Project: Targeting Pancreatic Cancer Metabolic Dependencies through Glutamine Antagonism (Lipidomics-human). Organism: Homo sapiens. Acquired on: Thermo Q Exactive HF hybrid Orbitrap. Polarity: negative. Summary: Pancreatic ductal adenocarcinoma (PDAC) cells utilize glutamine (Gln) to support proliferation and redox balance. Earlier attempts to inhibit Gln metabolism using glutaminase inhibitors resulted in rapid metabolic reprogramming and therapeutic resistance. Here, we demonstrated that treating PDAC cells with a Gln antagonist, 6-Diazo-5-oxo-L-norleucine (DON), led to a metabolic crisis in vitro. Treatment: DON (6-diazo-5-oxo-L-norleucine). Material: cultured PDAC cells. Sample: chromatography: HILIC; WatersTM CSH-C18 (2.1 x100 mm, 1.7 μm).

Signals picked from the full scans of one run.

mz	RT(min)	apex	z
152.533	11.48	3.3e5	2
306.076	11.50	4.9e7	1
305.981	11.53	6.0e5	1
328.057	11.53	3.6e5	1
307.075	11.53	2.9e5	-
128.060	11.53	2.5e5	-
128.008	11.53	2.3e5	-
152.058	11.55	1.9e6	-
168.027	11.55	7.5e5	1
306.174	11.55	6.4e5	-
202.002	11.55	4.6e5	-
121.497	11.55	2.2e5	-
146.045	11.57	8.0e7	1
128.034	11.57	1.2e7	1
102.055	11.57	7.4e6	1
315.080	11.57	3.2e5	1
331.045	11.57	1.9e5	-
121.496	11.57	1.9e5	-
121.474	11.57	1.7e5	-
77.733	11.57	1.6e5	-
115.002	11.57	1.5e5	-
146.013	11.60	1.4e6	1
305.978	11.60	5.4e5	-
128.008	11.60	2.5e5	-
121.453	11.60	2.4e5	-
128.060	11.60	2.3e5	-
121.499	11.60	1.8e5	-
102.036	11.60	1.6e5	-
77.733	11.60	1.6e5	-
173.998	11.63	2.1e6	1
77.755	11.63	2.2e5	-
174.040	11.65	1.2e8	1
130.050	11.65	6.3e6	1
156.029	11.65	7.0e5	1
146.077	11.65	6.5e5	-
121.454	11.65	2.5e5	-
121.475	11.65	1.7e5	-
114.018	11.68	2.3e6	1
112.039	11.68	2.5e5	-
121.455	11.68	2.1e5	-
175.037	11.68	1.7e5	-
77.757	11.68	1.7e5	-
121.500	11.68	1.6e5	-
174.586	11.68	1.4e5	-
173.496	11.68	1.4e5	-
174.082	11.70	1.6e6	1
146.014	11.70	5.5e5	-
121.498	11.70	1.6e5	-
137.039	11.73	1.9e5	-
121.456	11.73	1.7e5	-
174.081	11.75	1.5e6	-
182.058	11.77	2.1e6	1
78.958	11.77	1.9e6	-
343.090	11.77	2.5e5	-
96.968	11.79	2.7e6	-
244.058	11.79	5.1e5	-
272.053	11.79	2.0e5	-
160.061	11.79	1.9e5	-
173.999	11.82	7.3e5	-
231.061	11.82	2.8e5	-
132.002	11.86	3.4e5	1
137.039	11.90	4.5e6	-
88.039	11.90	2.8e6	1
115.002	11.90	3.9e5	1
92.046	11.90	3.2e5	-
132.029	11.92	2.2e7	1
132.002	11.96	3.8e5	-
214.048	11.98	5.6e6	1
154.061	12.00	3.5e6	1
163.072	12.00	1.1e6	-
74.024	12.00	1.0e6	1
130.086	12.00	2.6e5	-
174.082	12.00	1.6e5	-
104.034	12.05	4.2e6	1
108.041	12.05	2.2e5	-
305.981	12.07	1.9e5	1
313.044	12.16	3.8e7	1
391.021	12.16	2.1e6	1
78.958	12.16	1.5e6	-
323.028	12.16	5.5e5	1
620.126	12.16	4.4e5	1
606.072	12.16	1.7e5	1
627.095	12.18	1.5e6	1
210.028	12.18	3.0e5	1
312.945	12.20	4.6e5	1
412.968	12.22	2.2e5	-
117.018	12.22	1.5e5	-
147.029	12.26	3.0e5	-
312.941	12.26	2.5e5	-
335.025	12.28	3.6e5	1
258.038	12.28	2.4e5	1
143.045	12.28	1.5e5	-
233.077	12.36	1.8e5	1
312.941	12.41	1.5e5	-
203.067	12.43	1.7e5	1
163.072	12.47	2.8e5	-
145.013	12.58	1.1e6	1
101.023	12.58	5.6e5	1
95.979	12.61	1.5e5	-
130.086	12.65	2.4e5	-
172.957	12.81	1.0e6	-
154.946	12.84	4.5e5	-
322.044	12.84	2.0e5	-
96.968	12.84	1.7e5	-
333.059	12.91	3.3e6	1
259.022	13.03	1.9e5	-
71.013	13.05	1.5e5	-
133.013	13.07	9.9e6	1
115.002	13.07	9.9e5	1
156.942	13.12	3.4e5	-
133.041	13.12	1.7e5	1
132.986	13.14	1.6e5	1
203.067	13.30	1.6e5	-
241.011	13.35	2.4e5	1
179.011	13.35	2.2e5	-
87.008	13.35	2.0e5	-
565.047	13.37	1.8e6	1
221.060	13.37	1.1e6	1
179.055	13.40	2.0e7	1
161.045	13.40	1.5e6	1
359.119	13.40	9.3e5	1
116.927	13.40	8.9e5	-
367.105	13.40	5.6e5	1
283.029	13.40	5.2e5	1
215.032	13.40	3.8e5	1
235.013	13.42	6.3e5	1
201.037	13.42	3.0e5	1
87.008	13.42	2.3e5	-
179.100	13.44	1.7e5	1
189.051	13.51	3.4e5	1
179.013	13.51	1.7e5	-
303.083	13.83	4.9e5	1
285.073	13.85	2.9e5	1
166.053	14.02	1.4e5	-
156.942	14.06	4.3e5	-
96.968	14.22	2.0e5	-
236.023	14.34	3.8e5	1
611.144	14.44	4.3e5	1
305.068	14.44	2.5e5	-
194.905	14.69	9.1e5	-
78.958	14.69	1.6e5	-
252.914	14.74	3.4e5	-
96.976	14.74	3.2e5	-
118.941	14.81	6.4e5	-
196.884	14.81	2.6e5	-
96.959	14.83	4.3e7	1
194.927	14.83	1.0e7	-
174.936	14.83	1.6e6	-
216.909	14.83	9.6e5	-
196.922	14.83	8.1e5	-
330.841	14.83	2.7e5	-
97.958	14.83	2.2e5	-
232.873	14.83	1.5e5	-
259.838	14.83	1.4e5	-
152.917	14.85	6.7e5	-
96.942	14.87	8.5e5	-
173.008	14.89	1.1e6	1
129.018	14.92	6.6e5	1
96.976	14.92	4.3e5	-
85.028	14.92	2.5e5	-
96.942	14.94	2.5e5	-
194.905	14.96	8.7e5	-
96.976	14.96	2.4e5	-
191.019	15.56	4.9e5	-
96.968	16.05	2.8e5	-
579.026	16.09	3.7e5	1
78.958	16.09	2.0e5	-
302.052	17.11	8.0e5	1
320.062	17.11	7.8e5	1
329.030	19.29	1.5e5	1
238.891	19.33	4.7e5	-
145.097	19.36	9.4e5	1
172.957	19.38	6.7e5	-
154.946	19.38	2.8e5	-
153.111	19.42	3.0e5	-
318.858	19.84	1.5e5	-
173.104	20.39	6.7e5	1
183.112	20.46	7.9e5	-
90.970	20.51	2.6e6	-
164.939	20.88	2.2e5	-
94.992	24.51	7.3e5	-
156.942	24.61	1.3e6	-
222.914	24.63	6.3e5	-
122.941	24.63	1.6e5	-
162.997	24.70	5.9e5	-
228.995	24.70	4.9e5	-
122.991	24.70	2.9e5	-
77.760	24.75	1.8e5	-
77.737	24.75	1.7e5	-
121.459	24.77	2.1e5	-
121.482	24.77	1.5e5	-
121.502	24.80	1.9e5	-
368.382	24.80	1.7e5	2
77.758	24.80	1.5e5	-
162.959	24.82	6.1e7	1
228.931	24.82	4.5e7	-
334.896	24.82	2.1e7	1
188.938	24.82	1.9e7	-
294.903	24.82	1.8e7	1
400.867	24.82	1.7e7	1
268.924	24.82	1.4e7	1
440.860	24.82	5.5e6	-
367.881	24.82	3.9e6	1
166.956	24.82	3.6e6	1
206.949	24.82	2.0e6	1
506.831	24.82	1.9e6	1
612.795	24.82	1.1e6	-
202.952	24.82	9.9e5	-
546.823	24.82	9.0e5	1
122.942	24.82	5.2e5	-
314.899	24.82	4.7e5	-
230.935	24.82	4.3e5	-
291.894	24.82	3.6e5	-
344.876	24.82	2.8e5	-
824.722	24.82	2.7e5	1
121.503	24.82	2.3e5	-
144.974	24.82	2.1e5	-
364.872	24.82	2.1e5	-
368.383	24.82	2.0e5	2
453.849	24.82	2.0e5	-
348.386	24.82	1.8e5	2
417.854	24.82	1.6e5	-
394.850	24.82	1.5e5	-
122.966	24.84	2.6e7	1
100.984	24.84	4.6e6	-
347.885	24.84	4.4e6	1
140.977	24.84	3.6e6	-
80.011	24.84	9.3e5	-
96.987	24.84	7.5e5	-
312.913	24.84	7.4e5	-
184.967	24.84	5.8e5	-
480.851	24.84	2.7e5	-
311.890	24.84	2.4e5	-
190.954	24.84	2.0e5	-
334.788	24.84	1.7e5	-
397.858	24.84	1.7e5	-
401.368	24.84	1.5e5	-
294.815	24.84	1.4e5	-
162.996	24.87	1.1e6	-
228.993	24.87	6.9e5	-
145.982	24.87	6.1e5	1
188.985	24.87	3.3e5	-
335.006	24.87	2.8e5	-
294.994	24.87	2.4e5	-
121.460	24.87	2.3e5	-
272.921	24.87	2.1e5	-
269.004	24.87	2.0e5	-
401.012	24.87	1.9e5	-
77.760	24.87	1.7e5	-
256.926	24.87	1.6e5	-
77.738	24.87	1.6e5	-
162.921	24.89	8.7e5	-
228.867	24.89	5.2e5	-
122.941	24.89	4.1e5	-
188.891	24.89	2.4e5	-
189.942	24.89	2.1e5	-
121.504	24.89	2.0e5	-
434.842	24.89	1.8e5	-
268.843	24.89	1.5e5	-
77.760	24.92	1.7e5	-
559.812	24.92	1.6e5	-
229.934	24.94	6.9e5	-
121.460	24.94	2.1e5	-
77.738	24.94	1.7e5	-
328.878	24.98	3.5e5	-
262.907	25.00	5.6e5	-
196.935	25.04	3.0e5	-
122.992	25.08	1.6e5	-
116.927	25.32	3.7e5	-
244.905	25.44	1.5e5	-
204.913	25.49	2.4e5	-
138.940	25.75	6.8e5	1
220.887	25.82	1.1e6	1
254.862	25.82	3.2e5	-
276.853	25.82	2.5e5	1
116.958	25.84	4.7e6	1
236.861	25.84	2.9e6	1
95.984	25.84	2.2e6	-
139.974	25.84	6.1e5	-
72.969	25.87	2.5e6	-
154.914	25.87	1.5e6	1
160.948	25.87	1.1e6	1
198.904	25.87	7.6e5	1
292.827	25.87	5.3e5	1
74.967	25.89	1.6e5	-
172.916	25.91	9.7e5	-
